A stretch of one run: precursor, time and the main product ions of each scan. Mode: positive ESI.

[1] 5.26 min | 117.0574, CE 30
strong (>30%): 117.0574
medium (5-30%): 90.0465
weak (<5%): 66.0466 89.0387

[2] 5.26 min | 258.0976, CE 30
strong (>30%): 96.0445

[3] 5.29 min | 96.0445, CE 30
strong (>30%): 96.0444
weak (<5%): 68.0496

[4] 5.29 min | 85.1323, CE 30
strong (>30%): 57.0339
medium (5-30%): 55.0181 57.0529

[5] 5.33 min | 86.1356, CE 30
strong (>30%): 58.0656 68.0495 69.0338

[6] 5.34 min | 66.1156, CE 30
strong (>30%): 66.1156
weak (<5%): 62.0874

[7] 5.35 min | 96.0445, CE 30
strong (>30%): 96.0445
weak (<5%): 68.0496

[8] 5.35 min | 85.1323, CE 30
strong (>30%): 66.1156 68.1296 85.1323

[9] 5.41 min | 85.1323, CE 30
strong (>30%): 66.1156 68.1296 85.1323

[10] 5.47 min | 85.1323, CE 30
strong (>30%): 57.0338
medium (5-30%): 55.0182 68.0497 68.9728

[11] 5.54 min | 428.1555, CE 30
strong (>30%): 88.0758
weak (<5%): 70.0653 179.1102

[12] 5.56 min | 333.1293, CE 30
strong (>30%): 59.0607
weak (<5%): 171.0631

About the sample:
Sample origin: Arabidopsis thaliana
Acquired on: Thermo Q Exactive HF hybrid Orbitrap
Material: plant tissue
Method: HILIC amide, positive mode
Dataset: Arabidopsis Nit1 knockout metabolomics
